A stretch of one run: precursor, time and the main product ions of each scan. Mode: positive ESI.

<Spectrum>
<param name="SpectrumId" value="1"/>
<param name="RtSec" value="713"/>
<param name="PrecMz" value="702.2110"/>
<mz>87.045 223.064 225.042 285.011 299.059 355.069 359.027 371.099 445.122 698.457</mz>
<intensity>4184 4065 4587 4868 9115 9999 3842 9496 3601 3862</intensity>
</Spectrum>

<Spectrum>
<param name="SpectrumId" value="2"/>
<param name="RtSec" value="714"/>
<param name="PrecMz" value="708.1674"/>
<mz>87.044 117.090 167.054 175.135 291.212 299.063 356.074 361.025 447.118 708.171</mz>
<intensity>2197 1409 724 1564 659 1047 724 879 737 9999</intensity>
</Spectrum>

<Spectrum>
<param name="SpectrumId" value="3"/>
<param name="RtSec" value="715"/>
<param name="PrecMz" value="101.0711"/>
<mz>83.085 88.004 98.008 101.070</mz>
<intensity>922 1383 2766 9999</intensity>
</Spectrum>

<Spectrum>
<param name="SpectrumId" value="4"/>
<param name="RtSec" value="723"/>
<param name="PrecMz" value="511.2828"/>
<mz>142.939 144.944 160.949 183.965 216.905 223.114 240.865 447.202 472.114 494.357</mz>
<intensity>9999 1559 961 701 753 805 1013 883 805 935</intensity>
</Spectrum>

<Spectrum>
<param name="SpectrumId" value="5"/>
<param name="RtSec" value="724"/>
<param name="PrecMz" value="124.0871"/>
<mz>123.057 123.090 123.964 124.015 124.039 124.087</mz>
<intensity>206 565 373 475 6825 9999</intensity>
</Spectrum>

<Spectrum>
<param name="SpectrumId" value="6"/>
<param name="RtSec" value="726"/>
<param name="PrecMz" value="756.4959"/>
<mz>87.044 203.129 229.140 733.480 733.991 734.500 753.538 754.016 754.522 756.491</mz>
<intensity>936 158 220 454 675 294 278 1891 1459 9999</intensity>
</Spectrum>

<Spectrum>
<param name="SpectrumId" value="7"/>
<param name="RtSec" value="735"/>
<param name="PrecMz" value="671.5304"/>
<mz>163.151 283.258 353.254 355.266 357.280 358.285 373.274 389.273 669.437 669.944</mz>
<intensity>1057 1802 912 3034 9999 1514 1544 1141 1673 1384</intensity>
</Spectrum>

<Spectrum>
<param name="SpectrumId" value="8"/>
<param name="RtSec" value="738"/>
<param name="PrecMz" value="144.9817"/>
<mz>86.095 100.081 121.965 122.957 123.965 144.982</mz>
<intensity>1050 1369 9999 502 2146 6987</intensity>
</Spectrum>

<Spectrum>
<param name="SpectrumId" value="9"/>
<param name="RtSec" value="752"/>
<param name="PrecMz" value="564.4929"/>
<mz>117.091 175.132 262.252 310.315 429.337 561.321 561.442 562.333 562.435 564.493</mz>
<intensity>1055 1345 778 633 805 2414 831 1372 1200 9999</intensity>
</Spectrum>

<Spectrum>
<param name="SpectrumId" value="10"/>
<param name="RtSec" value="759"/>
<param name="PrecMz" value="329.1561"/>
<mz>125.080 162.907 166.998 193.868 198.871 263.884 282.895 287.976 327.131 329.157</mz>
<intensity>1278 1187 1187 1141 1416 1553 1050 1050 1096 9999</intensity>
</Spectrum>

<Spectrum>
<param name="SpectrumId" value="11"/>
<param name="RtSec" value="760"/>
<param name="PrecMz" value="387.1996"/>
<mz>83.054 162.993 181.166 341.185 348.053 358.218 369.734 385.217 385.257 387.198</mz>
<intensity>1128 709 709 1365 709 709 1654 2204 3122 9999</intensity>
</Spectrum>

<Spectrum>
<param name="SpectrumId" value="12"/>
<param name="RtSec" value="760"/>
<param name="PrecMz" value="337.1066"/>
<mz>82.943 162.911 224.158 269.122 275.138 275.982 277.146 303.296 335.225 337.105</mz>
<intensity>1091 1363 1045 1045 1091 1091 1136 1045 2546 9999</intensity>
</Spectrum>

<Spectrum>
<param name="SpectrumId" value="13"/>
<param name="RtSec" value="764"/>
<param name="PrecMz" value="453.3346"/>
<mz>187.020 187.037 205.042 313.256 354.240 379.188 411.277 429.050 441.834 453.333</mz>
<intensity>2297 6723 1554 1014 912 946 1047 845 980 9999</intensity>
</Spectrum>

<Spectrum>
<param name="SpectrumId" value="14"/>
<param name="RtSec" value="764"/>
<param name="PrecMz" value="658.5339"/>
<mz>128.032 237.225 294.239 334.236 399.282 421.267 536.483 576.462 641.511 642.519</mz>
<intensity>2458 4611 2558 2761 3132 3737 2627 7475 9999 3332</intensity>
</Spectrum>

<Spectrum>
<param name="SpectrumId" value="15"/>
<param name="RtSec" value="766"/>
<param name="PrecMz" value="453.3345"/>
<mz>187.034 204.024 228.194 249.164 350.970 422.334 428.711 435.347 451.272 453.332</mz>
<intensity>3125 804 1369 774 863 1012 863 1042 744 9999</intensity>
</Spectrum>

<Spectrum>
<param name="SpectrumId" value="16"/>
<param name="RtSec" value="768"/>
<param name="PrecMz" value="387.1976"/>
<mz>121.101 135.115 252.875 291.089 318.994 346.275 349.725 385.250 385.289 387.200</mz>
<intensity>826 640 987 880 800 693 693 3999 3278 9999</intensity>
</Spectrum>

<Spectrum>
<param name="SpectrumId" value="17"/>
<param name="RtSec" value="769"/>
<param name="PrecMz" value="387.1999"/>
<mz>80.943 186.119 213.831 228.054 341.195 342.203 354.791 385.256 385.337 387.199</mz>
<intensity>797 997 1096 930 3454 1362 797 3354 897 9999</intensity>
</Spectrum>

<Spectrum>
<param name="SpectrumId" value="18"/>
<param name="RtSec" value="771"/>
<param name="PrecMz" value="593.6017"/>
<mz>115.077 117.090 309.328 310.311 311.312 327.336 328.341 334.247 590.491 593.596</mz>
<intensity>619 847 1393 9999 1650 1363 663 471 516 4023</intensity>
</Spectrum>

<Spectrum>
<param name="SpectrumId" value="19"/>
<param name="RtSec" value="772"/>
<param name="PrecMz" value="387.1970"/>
<mz>109.064 134.995 245.235 255.111 339.354 341.194 385.256 385.275 385.350 387.200</mz>
<intensity>1846 1107 1208 973 1141 1141 2114 2047 5873 9999</intensity>
</Spectrum>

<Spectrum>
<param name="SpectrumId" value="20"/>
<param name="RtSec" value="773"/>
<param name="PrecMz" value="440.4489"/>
<mz>123.010 153.054 226.256 241.217 244.264 246.276 258.237 301.162 430.155 440.450</mz>
<intensity>396 396 612 1726 4855 396 420 467 408 9999</intensity>
</Spectrum>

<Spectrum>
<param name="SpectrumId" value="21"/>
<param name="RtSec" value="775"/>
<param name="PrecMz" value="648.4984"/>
<mz>336.160 349.169 350.170 362.179 364.187 578.503 615.465 630.487 631.491 648.506</mz>
<intensity>4087 6611 2157 3361 2754 2500 4238 9999 4770 8681</intensity>
</Spectrum>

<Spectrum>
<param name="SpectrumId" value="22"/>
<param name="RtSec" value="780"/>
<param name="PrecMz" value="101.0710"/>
<mz>97.998 101.071</mz>
<intensity>1042 9999</intensity>
</Spectrum>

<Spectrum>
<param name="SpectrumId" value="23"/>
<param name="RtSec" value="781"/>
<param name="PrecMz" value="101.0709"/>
<mz>100.014 100.074 101.072 101.133</mz>
<intensity>697 1659 9999 433</intensity>
</Spectrum>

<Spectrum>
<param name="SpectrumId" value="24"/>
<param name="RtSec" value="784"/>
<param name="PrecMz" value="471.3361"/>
<mz>104.993 119.958 140.065 169.019 243.123 411.323 427.759 432.824 469.187 471.337</mz>
<intensity>1093 323 323 335 348 373 348 335 335 9999</intensity>
</Spectrum>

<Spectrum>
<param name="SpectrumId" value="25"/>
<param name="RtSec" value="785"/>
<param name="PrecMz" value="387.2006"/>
<mz>116.995 199.189 215.143 249.079 345.066 374.228 385.218 385.252 385.289 387.199</mz>
<intensity>970 796 696 696 696 721 1094 2090 2263 9999</intensity>
</Spectrum>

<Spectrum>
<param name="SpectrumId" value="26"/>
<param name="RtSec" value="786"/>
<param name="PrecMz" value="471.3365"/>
<mz>101.023 215.152 275.051 306.822 307.111 374.031 430.775 468.324 469.215 471.332</mz>
<intensity>429 403 390 377 351 338 364 325 338 9999</intensity>
</Spectrum>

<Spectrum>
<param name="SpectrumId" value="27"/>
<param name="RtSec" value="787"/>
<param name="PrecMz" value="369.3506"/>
<mz>90.913 107.087 109.103 111.119 147.113 161.129 203.184 214.169 367.119 369.348</mz>
<intensity>683 781 1244 634 1634 1146 634 951 659 9999</intensity>
</Spectrum>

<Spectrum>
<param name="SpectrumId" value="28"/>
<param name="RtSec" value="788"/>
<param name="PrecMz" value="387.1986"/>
<mz>97.028 187.099 204.120 217.047 283.146 284.815 385.158 385.259 385.297 387.199</mz>
<intensity>932 989 706 1102 1243 1074 904 5620 904 9999</intensity>
</Spectrum>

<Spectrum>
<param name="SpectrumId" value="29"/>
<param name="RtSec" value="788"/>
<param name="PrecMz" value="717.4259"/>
<mz>108.084 193.162 233.177 243.135 305.879 441.220 497.279 498.278 499.299 717.427</mz>
<intensity>456 481 447 506 532 920 9999 2337 523 9340</intensity>
</Spectrum>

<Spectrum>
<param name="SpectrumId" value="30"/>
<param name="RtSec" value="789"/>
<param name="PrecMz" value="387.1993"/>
<mz>81.069 237.146 310.256 339.344 341.192 369.185 374.226 385.207 385.251 387.201</mz>
<intensity>620 517 558 1240 1590 620 537 929 2624 9999</intensity>
</Spectrum>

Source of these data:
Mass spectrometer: maXis
Sample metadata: run type: pooled QC
Dataset: CalTech murine model autism study
MassIVE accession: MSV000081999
